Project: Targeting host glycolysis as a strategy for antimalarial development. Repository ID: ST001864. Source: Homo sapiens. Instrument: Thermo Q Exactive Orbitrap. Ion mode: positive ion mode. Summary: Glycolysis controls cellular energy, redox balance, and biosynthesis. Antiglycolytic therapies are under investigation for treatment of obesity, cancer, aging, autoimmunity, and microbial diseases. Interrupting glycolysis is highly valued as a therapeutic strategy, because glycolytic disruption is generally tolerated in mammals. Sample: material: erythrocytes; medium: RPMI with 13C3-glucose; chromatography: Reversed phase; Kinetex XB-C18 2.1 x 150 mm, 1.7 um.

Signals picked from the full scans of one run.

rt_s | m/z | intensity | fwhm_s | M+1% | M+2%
68 | 846.629 | 7.7e5 | 3 | - | -
68 | 278.869 | 6.1e5 | 4 | - | -
68 | 778.641 | 5.6e5 | 3 | - | -
68 | 696.678 | 5.6e5 | 3 | - | -
68 | 866.694 | 5.2e5 | 3 | - | -
68 | 376.806 | 5.0e5 | 3 | - | -
68 | 848.627 | 4.9e5 | 3 | - | -
68 | 716.744 | 4.8e5 | 4 | - | -
68 | 530.754 | 4.7e5 | 3 | - | -
68 | 166.951 | 4.7e5 | 4 | - | -
68 | 514.780 | 4.6e5 | 3 | - | -
68 | 126.921 | 4.4e5 | 4 | - | -
68 | 227.116 | 4.2e5 | 4 | - | -
68 | 284.137 | 4.2e5 | 3 | - | -
68 | 231.989 | 3.9e5 | 3 | - | -
68 | 446.792 | 3.7e5 | 3 | - | -
68 | 253.120 | 3.4e5 | 7 | - | -
68 | 216.015 | 3.3e5 | 5 | - | -
68 | 310.913 | 3.3e5 | 5 | - | -
68 | 236.080 | 3.9e6 | 3 | 9 | 7
68 | 84.912 | 1.6e6 | 6 | - | -
68 | 618.915 | 1.5e6 | 2 | - | -
68 | 702.877 | 1.3e6 | 2 | - | -
68 | 173.058 | 1.1e6 | 10 | - | -
68 | 213.075 | 9.7e5 | 3 | - | -
68 | 251.031 | 8.3e5 | 4 | - | -
68 | 235.057 | 6.8e5 | 4 | - | -
68 | 86.909 | 6.8e5 | 5 | - | -
68 | 246.181 | 3.7e5 | 4 | - | -
69 | 277.062 | 2.9e8 | 3 | 8 | 9
69 | 315.018 | 6.4e7 | 3 | 8 | 16
69 | 299.044 | 3.4e7 | 3 | 8 | 9
69 | 104.108 | 2.4e7 | 3 | 6 | -
69 | 398.979 | 1.0e7 | 3 | - | -
69 | 383.005 | 8.5e6 | 3 | - | -
69 | 283.070 | 4.6e6 | 3 | - | -
69 | 466.967 | 4.5e6 | 2 | - | -
69 | 450.993 | 3.6e6 | 2 | - | -
69 | 367.031 | 2.7e6 | 3 | - | -
69 | 317.115 | 2.6e6 | 8 | 18 | 8
69 | 482.941 | 2.5e6 | 2 | - | -
69 | 400.977 | 2.3e6 | 3 | - | -
69 | 357.250 | 2.3e6 | 3 | 17 | -
69 | 550.928 | 2.0e6 | 2 | - | -
69 | 534.954 | 2.0e6 | 2 | - | -
69 | 281.056 | 7.9e5 | 3 | - | -
69 | 198.124 | 7.3e5 | 4 | - | -
69 | 69.265 | 5.5e5 | 3 | - | -
69 | 265.112 | 5.4e5 | 2 | - | -
69 | 395.206 | 3.4e5 | 2 | - | -
70 | 239.106 | 4.4e8 | 3 | 8 | 4
70 | 261.088 | 7.7e7 | 3 | 8 | 4
70 | 477.205 | 5.6e7 | 3 | 18 | 7
70 | 515.161 | 1.4e7 | 3 | 19 | -
70 | 385.175 | 1.2e7 | 2 | - | -
70 | 499.187 | 8.3e6 | 3 | - | -
70 | 175.119 | 8.2e6 | 4 | 7 | -
70 | 296.066 | 6.9e6 | 3 | - | -
70 | 591.072 | 5.0e6 | 2 | - | -
70 | 575.099 | 4.5e6 | 3 | - | -
70 | 222.988 | 4.0e6 | 3 | - | -
70 | 179.129 | 3.8e6 | 3 | 17 | -
70 | 537.143 | 2.9e6 | 3 | - | -
70 | 240.104 | 2.8e6 | 3 | - | -
70 | 207.014 | 2.7e6 | 3 | - | -
70 | 200.068 | 2.6e6 | 3 | - | -
70 | 553.117 | 2.4e6 | 3 | - | -
70 | 559.125 | 1.8e6 | 3 | - | -
70 | 521.169 | 9.5e5 | 3 | - | -
70 | 184.095 | 9.3e5 | 3 | - | -
70 | 208.973 | 9.1e5 | 3 | - | -
70 | 171.017 | 8.9e5 | 3 | - | -
70 | 191.040 | 5.5e5 | 3 | - | -
70 | 224.987 | 5.5e5 | 3 | - | -
70 | 369.250 | 4.9e5 | 3 | - | -
70 | 152.038 | 4.7e5 | 3 | - | -
70 | 192.999 | 4.6e5 | 3 | - | -
70 | 298.063 | 4.5e5 | 3 | - | -
70 | 147.076 | 4.9e7 | 3 | 6 | -
70 | 130.050 | 3.3e7 | 3 | 6 | -
70 | 162.113 | 3.3e7 | 3 | 8 | -
70 | 79.022 | 2.5e7 | 3 | - | -
70 | 90.056 | 1.1e7 | 3 | - | -
70 | 185.032 | 7.8e6 | 3 | - | -
70 | 120.066 | 6.3e6 | 3 | - | -
70 | 169.058 | 4.5e6 | 3 | - | -
70 | 176.103 | 4.4e6 | 3 | - | -
70 | 133.061 | 4.4e6 | 3 | - | -
70 | 106.050 | 3.8e6 | 3 | - | -
70 | 76.040 | 2.5e6 | 3 | - | -
70 | 258.110 | 1.9e6 | 3 | - | -
70 | 280.092 | 1.7e6 | 3 | - | -
70 | 185.129 | 1.5e6 | 3 | - | -
70 | 407.157 | 1.4e6 | 3 | - | -
70 | 101.072 | 1.1e6 | 3 | - | -
70 | 155.043 | 6.6e5 | 3 | - | -
70 | 76.077 | 5.3e5 | 3 | - | -
71 | 118.087 | 2.0e8 | 3 | 6 | -
71 | 156.042 | 6.1e7 | 3 | 6 | -
71 | 206.063 | 5.4e7 | 3 | - | -
71 | 203.053 | 4.9e7 | 3 | 6 | -
71 | 222.037 | 3.9e7 | 3 | - | -
71 | 219.027 | 3.5e7 | 3 | 6 | -
71 | 140.068 | 2.2e7 | 3 | - | -
71 | 129.066 | 1.7e7 | 3 | - | -
71 | 74.061 | 6.5e6 | 3 | - | -
71 | 386.126 | 5.1e6 | 3 | - | -
71 | 114.067 | 4.6e6 | 3 | - | -
71 | 159.077 | 3.9e6 | 3 | - | -
71 | 224.035 | 3.0e6 | 3 | - | -
71 | 149.023 | 2.4e6 | 3 | - | -
71 | 242.642 | 2.4e6 | 3 | - | -
71 | 160.097 | 2.2e6 | 3 | - | -
71 | 230.114 | 2.1e6 | 3 | - | -
71 | 279.048 | 1.8e6 | 3 | - | -
71 | 83.061 | 1.7e6 | 3 | - | -
71 | 113.108 | 1.5e6 | 4 | - | -
71 | 126.022 | 1.4e6 | 3 | - | -
71 | 263.074 | 1.3e6 | 3 | - | -
71 | 163.978 | 1.2e6 | 3 | - | -
71 | 148.004 | 1.0e6 | 3 | - | -
71 | 86.061 | 9.2e5 | 3 | - | -
71 | 184.073 | 8.7e5 | 3 | - | -
71 | 113.964 | 8.5e5 | 3 | - | -
71 | 279.159 | 7.8e5 | 3 | - | -
71 | 114.055 | 6.2e5 | 3 | - | -
71 | 158.961 | 5.7e5 | 3 | - | -
71 | 201.934 | 5.5e5 | 3 | - | -
71 | 198.053 | 5.0e5 | 3 | - | -
72 | 132.077 | 5.2e8 | 3 | 4 | -
72 | 146.118 | 1.8e7 | 3 | 7 | -
72 | 170.033 | 8.5e6 | 3 | - | -
72 | 133.074 | 5.7e6 | 3 | - | -
72 | 70.066 | 3.9e6 | 3 | - | -
72 | 257.147 | 3.2e6 | 2 | - | -
72 | 273.121 | 2.5e6 | 3 | - | -
72 | 293.063 | 2.3e6 | 3 | - | -
72 | 249.156 | 2.0e6 | 3 | - | -
72 | 154.059 | 1.8e6 | 3 | - | -
72 | 244.079 | 1.7e6 | 3 | - | -
72 | 104.071 | 1.3e6 | 4 | - | -
72 | 422.106 | 1.2e6 | 3 | - | -
72 | 277.089 | 1.1e6 | 2 | - | -
72 | 172.031 | 5.7e5 | 3 | - | -
72 | 116.071 | 5.2e7 | 3 | 5 | -
72 | 260.053 | 2.8e6 | 3 | - | -
72 | 176.128 | 4.5e5 | 3 | - | -
73 | 132.102 | 2.7e8 | 2 | 7 | -
73 | 81.018 | 1.4e8 | 2 | - | -
73 | 101.004 | 1.2e8 | 5 | 2 | 5
73 | 86.097 | 7.9e7 | 2 | 5 | -
73 | 123.056 | 5.8e7 | 2 | 6 | -
73 | 204.123 | 4.0e7 | 4 | 9 | -
73 | 182.081 | 3.2e7 | 2 | 10 | 6
73 | 116.977 | 2.3e7 | 4 | - | -
73 | 241.155 | 1.9e7 | 2 | 13 | -
73 | 160.133 | 1.8e7 | 3 | 8 | -
73 | 230.096 | 1.7e7 | 2 | 11 | -
73 | 144.102 | 1.7e7 | 2 | 7 | -
73 | 72.082 | 1.3e7 | 2 | - | -
73 | 136.076 | 1.3e7 | 2 | - | -
73 | 218.139 | 1.1e7 | 2 | 13 | -
73 | 229.155 | 9.6e6 | 2 | 13 | -
73 | 375.224 | 8.1e6 | 2 | - | -
73 | 165.055 | 7.4e6 | 2 | - | -
73 | 182.058 | 7.2e6 | 2 | - | -
73 | 192.160 | 7.1e6 | 4 | 11 | -
73 | 210.116 | 6.0e6 | 2 | - | -
73 | 133.032 | 5.2e6 | 2 | - | -
73 | 366.179 | 5.0e6 | 6 | - | -
73 | 137.046 | 4.9e6 | 2 | - | -
73 | 79.018 | 4.3e6 | 4 | - | -
73 | 249.243 | 4.0e6 | 2 | - | -
73 | 439.213 | 3.8e6 | 6 | - | -
73 | 153.139 | 3.4e6 | 2 | - | -
73 | 366.012 | 3.4e6 | 2 | - | -
73 | 268.052 | 3.4e6 | 2 | - | -
73 | 779.610 | 3.4e6 | 2 | - | -
73 | 714.727 | 3.3e6 | 2 | - | -
73 | 300.278 | 3.1e6 | 2 | 36 | -
73 | 262.129 | 3.0e6 | 2 | - | -
73 | 444.812 | 2.9e6 | 2 | - | -
73 | 186.106 | 2.8e6 | 2 | - | -
73 | 714.476 | 2.7e6 | 2 | 113 | -
73 | 203.139 | 2.6e6 | 4 | - | -
73 | 186.113 | 2.4e6 | 3 | - | -
73 | 147.044 | 2.4e6 | 2 | - | -
73 | 134.027 | 2.4e6 | 2 | - | -
73 | 439.013 | 2.2e6 | 2 | - | -
73 | 104.053 | 2.2e6 | 2 | - | -
73 | 246.091 | 2.2e6 | 2 | - | -
73 | 714.559 | 2.1e6 | 2 | 109 | -
73 | 262.165 | 2.1e6 | 2 | - | -
73 | 507.354 | 2.0e6 | 2 | - | -
73 | 249.494 | 2.0e6 | 2 | - | -
73 | 714.977 | 1.8e6 | 2 | - | -
73 | 118.976 | 1.8e6 | 3 | - | -
73 | 285.610 | 1.7e6 | 2 | - | -
73 | 319.304 | 1.6e6 | 3 | - | -
73 | 439.614 | 1.6e6 | 6 | - | -
73 | 205.119 | 1.4e6 | 2 | - | -
73 | 444.612 | 1.4e6 | 2 | - | -
73 | 189.123 | 1.3e6 | 2 | - | -
73 | 151.062 | 1.3e6 | 2 | - | -
73 | 188.128 | 1.3e6 | 4 | - | -
73 | 715.060 | 1.3e6 | 2 | - | -
73 | 857.170 | 1.2e6 | 2 | - | -
73 | 225.010 | 1.2e6 | 12 | - | -
73 | 172.133 | 1.2e6 | 3 | - | -
73 | 364.086 | 1.2e6 | 2 | - | -
73 | 291.271 | 1.1e6 | 2 | - | -
73 | 219.134 | 1.1e6 | 2 | - | -
73 | 174.149 | 1.1e6 | 2 | - | -
73 | 370.176 | 1.1e6 | 2 | - | -
73 | 368.590 | 1.1e6 | 2 | - | -
73 | 175.108 | 9.5e5 | 2 | - | -
73 | 102.003 | 9.4e5 | 3 | - | -
73 | 366.680 | 9.4e5 | 3 | - | -
73 | 215.139 | 9.4e5 | 2 | - | -
73 | 214.141 | 8.6e5 | 2 | - | -
73 | 142.030 | 7.7e5 | 3 | - | -
73 | 368.339 | 6.7e5 | 2 | - | -
73 | 69.071 | 6.7e5 | 2 | - | -
73 | 548.764 | 6.5e5 | 2 | - | -
73 | 861.384 | 6.2e5 | 2 | - | -
73 | 371.843 | 6.1e5 | 2 | - | -
73 | 379.348 | 5.9e5 | 4 | - | -
73 | 531.294 | 5.6e5 | 2 | - | -
73 | 158.118 | 4.6e5 | 3 | - | -
73 | 414.215 | 1.8e7 | 8 | 25 | 8
73 | 166.086 | 1.2e7 | 3 | 11 | -
73 | 179.017 | 9.0e6 | 4 | 5 | 11
73 | 789.467 | 3.8e6 | 8 | - | -
73 | 714.643 | 3.7e6 | 2 | - | -
73 | 779.518 | 3.1e6 | 2 | - | -
73 | 79.027 | 3.0e6 | 4 | - | -
73 | 439.414 | 2.5e6 | 6 | - | -
73 | 857.270 | 2.5e6 | 2 | - | -
73 | 857.369 | 2.1e6 | 2 | - | -
73 | 445.013 | 1.8e6 | 2 | - | -
73 | 779.793 | 1.6e6 | 2 | - | -
73 | 779.335 | 1.5e6 | 2 | - | -
73 | 157.028 | 1.3e6 | 2 | - | -
73 | 121.084 | 1.3e6 | 2 | - | -
73 | 118.973 | 1.2e6 | 4 | - | -
73 | 319.505 | 1.2e6 | 4 | - | -
73 | 659.824 | 9.1e5 | 2 | - | -
73 | 411.587 | 6.5e5 | 6 | - | -
73 | 291.672 | 5.2e5 | 4 | - | -
73 | 161.027 | 4.2e5 | 9 | - | -
74 | 364.338 | 5.4e5 | 6 | - | -
74 | 217.044 | 3.7e5 | 2 | - | -
75 | 157.046 | 5.2e5 | 4 | - | -
75 | 79.022 | 3.6e9 | 5 | - | -
75 | 398.241 | 3.7e6 | 8 | 24 | -
75 | 81.015 | 1.0e6 | 3 | - | -
75 | 774.495 | 6.3e5 | 5 | - | -
76 | 205.097 | 4.8e6 | 8 | 16 | -
76 | 366.513 | 2.1e6 | 3 | - | -
76 | 790.470 | 2.1e6 | 8 | - | -
76 | 149.064 | 1.4e6 | 4 | - | -
76 | 149.526 | 5.3e5 | 6 | - | -
76 | 137.503 | 5.0e5 | 6 | - | -
77 | 366.346 | 3.7e6 | 4 | - | -
77 | 285.100 | 9.7e5 | 7 | - | -
77 | 168.020 | 8.4e5 | 11 | - | -
77 | 773.493 | 8.4e5 | 7 | - | -
77 | 147.005 | 5.8e5 | 7 | - | -
77 | 314.012 | 5.4e5 | 3 | - | -
78 | 158.035 | 3.4e6 | 14 | - | -
78 | 120.048 | 2.6e6 | 9 | - | -
78 | 390.010 | 2.3e6 | 5 | 16 | -
78 | 269.968 | 1.5e6 | 7 | - | -
78 | 193.961 | 1.1e6 | 5 | - | -
78 | 271.974 | 8.9e5 | 7 | - | -
78 | 386.159 | 5.6e5 | 4 | - | -
78 | 192.962 | 5.6e5 | 4 | - | -
78 | 511.075 | 4.9e5 | 5 | - | -
78 | 144.081 | 4.5e5 | 8 | - | -
78 | 74.097 | 4.0e5 | 8 | - | -
78 | 293.025 | 3.6e5 | 8 | - | -
78 | 79.022 | 4.3e9 | 9 | 2 | 5
78 | 157.035 | 1.9e8 | 14 | 5 | 10
78 | 148.060 | 4.5e7 | 6 | 5 | 1
78 | 80.021 | 3.7e7 | 20 | 2 | 13
78 | 376.259 | 1.4e7 | 8 | 20 | 3
78 | 188.071 | 9.8e6 | 7 | 12 | -
78 | 393.286 | 6.0e6 | 6 | 22 | -
78 | 247.144 | 4.7e6 | 6 | 21 | -
78 | 393.020 | 2.8e6 | 5 | - | -
78 | 102.055 | 2.6e6 | 7 | - | -
78 | 146.986 | 2.5e6 | 4 | - | -
78 | 138.000 | 2.3e6 | 13 | - | -
78 | 191.954 | 1.3e6 | 4 | - | -
78 | 138.018 | 1.2e6 | 11 | - | -
78 | 213.142 | 1.1e6 | 9 | - | -
78 | 509.296 | 1.1e6 | 3 | 22 | -
78 | 129.013 | 1.0e6 | 12 | - | -
78 | 523.312 | 1.0e6 | 3 | 17 | -
78 | 189.531 | 9.8e5 | 4 | - | -
78 | 186.943 | 9.7e5 | 4 | - | -
78 | 78.014 | 7.5e5 | 15 | - | -
78 | 177.007 | 7.3e5 | 7 | - | -
78 | 146.060 | 7.0e5 | 6 | - | -
78 | 315.006 | 6.5e5 | 4 | - | -
78 | 240.556 | 6.2e5 | 2 | - | -
78 | 421.317 | 6.1e5 | 5 | - | -
78 | 209.956 | 4.6e5 | 6 | - | -
78 | 194.962 | 4.5e5 | 3 | - | -
78 | 311.996 | 4.4e5 | 6 | - | -
78 | 129.490 | 4.1e5 | 2 | - | -
78 | 246.614 | 4.1e5 | 7 | - | -
79 | 134.045 | 4.5e7 | 4 | 5 | 1
79 | 137.002 | 1.8e7 | 13 | - | -
79 | 88.040 | 6.2e6 | 5 | - | -
79 | 116.035 | 4.4e6 | 4 | - | -
79 | 74.025 | 2.0e6 | 6 | - | -
79 | 252.107 | 1.0e6 | 4 | - | -
79 | 112.051 | 6.9e5 | 4 | - | -
79 | 261.110 | 6.1e5 | 4 | - | -
79 | 212.059 | 5.4e5 | 5 | - | -
79 | 431.072 | 4.9e5 | 4 | - | -
80 | 473.119 | 3.4e6 | 5 | 14 | -
80 | 176.009 | 3.2e6 | 11 | - | -
80 | 146.007 | 3.1e6 | 15 | - | -
80 | 427.095 | 1.1e6 | 4 | - | -
80 | 328.019 | 5.3e5 | 2 | - | -
80 | 140.010 | 4.3e5 | 6 | - | -
80 | 81.018 | 1.9e8 | 5 | - | -
80 | 123.056 | 1.6e7 | 5 | - | -
80 | 157.515 | 1.6e6 | 11 | - | -
80 | 157.030 | 1.1e6 | 11 | - | -
80 | 342.984 | 7.1e5 | 4 | - | -
80 | 289.974 | 4.9e5 | 6 | - | -
81 | 164.967 | 8.6e5 | 8 | - | -
81 | 137.476 | 6.6e5 | 3 | - | -
81 | 265.978 | 6.1e5 | 6 | - | -
81 | 182.977 | 5.3e5 | 6 | - | -
81 | 161.495 | 4.0e5 | 6 | - | -
81 | 178.971 | 3.5e5 | 6 | - | -
82 | 167.487 | 4.1e6 | 10 | - | -
82 | 160.497 | 2.0e6 | 6 | - | -
82 | 65.994 | 1.4e6 | 21 | - | -
82 | 185.993 | 1.2e6 | 10 | - | -
82 | 137.503 | 1.0e6 | 10 | - | -
82 | 145.487 | 9.7e5 | 6 | - | -
82 | 83.017 | 8.7e5 | 16 | - | -
82 | 147.984 | 6.3e5 | 5 | - | -
82 | 153.959 | 4.8e5 | 11 | - | -
82 | 166.489 | 4.0e5 | 10 | - | -
82 | 181.970 | 3.5e5 | 6 | - | -
82 | 79.022 | 3.6e9 | 6 | - | -
82 | 146.986 | 4.0e6 | 5 | - | -
82 | 153.489 | 2.6e6 | 10 | - | -
82 | 213.963 | 1.7e6 | 11 | - | -
82 | 97.995 | 1.1e6 | 11 | - | -
82 | 154.487 | 6.4e5 | 10 | - | -
82 | 134.920 | 6.0e5 | 8 | - | -
82 | 138.998 | 5.5e5 | 5 | - | -
82 | 127.979 | 4.9e5 | 7 | - | -
83 | 145.988 | 6.8e6 | 9 | - | -
83 | 240.987 | 5.9e6 | 13 | 6 | 8
83 | 287.978 | 5.7e6 | 9 | 3 | -
83 | 209.964 | 4.3e6 | 9 | - | -
83 | 145.986 | 3.6e6 | 9 | - | -
83 | 184.995 | 1.8e6 | 13 | - | -
83 | 145.490 | 1.8e6 | 6 | - | -
83 | 144.489 | 1.5e6 | 11 | - | -
83 | 154.993 | 1.5e6 | 10 | - | -
83 | 166.501 | 1.4e6 | 10 | - | -
83 | 167.499 | 7.8e5 | 9 | - | -
83 | 176.975 | 6.9e5 | 9 | - | -
83 | 168.485 | 6.6e5 | 4 | - | -
83 | 146.487 | 5.9e5 | 11 | - | -
83 | 212.955 | 5.5e5 | 8 | - | -
83 | 146.490 | 5.1e5 | 4 | - | -
83 | 344.884 | 4.9e5 | 6 | - | -
83 | 230.965 | 4.9e5 | 8 | - | -
83 | 264.968 | 4.8e5 | 14 | - | -
83 | 285.983 | 4.7e5 | 3 | - | -
83 | 225.950 | 4.5e5 | 3 | - | -
83 | 148.992 | 4.3e5 | 9 | - | -
83 | 210.954 | 4.0e5 | 3 | - | -
83 | 273.955 | 3.6e5 | 4 | - | -
83 | 261.979 | 3.6e5 | 4 | - | -
83 | 263.954 | 3.3e5 | 9 | - | -
83 | 163.959 | 3.1e5 | 4 | - | -
83 | 81.018 | 1.8e8 | 2 | - | -
83 | 144.988 | 3.5e7 | 9 | - | -
83 | 256.960 | 2.2e7 | 7 | 5 | 14
83 | 178.946 | 5.9e6 | 8 | - | -
83 | 301.957 | 3.6e6 | 19 | 6 | -
83 | 143.990 | 2.1e6 | 7 | - | -
83 | 246.931 | 1.8e6 | 6 | - | -
83 | 228.965 | 1.8e6 | 7 | - | -
83 | 260.956 | 1.7e6 | 8 | - | -
83 | 254.964 | 1.4e6 | 7 | - | -
83 | 165.501 | 1.4e6 | 9 | - | -
83 | 105.981 | 1.1e6 | 9 | - | -
83 | 259.983 | 1.1e6 | 7 | - | -
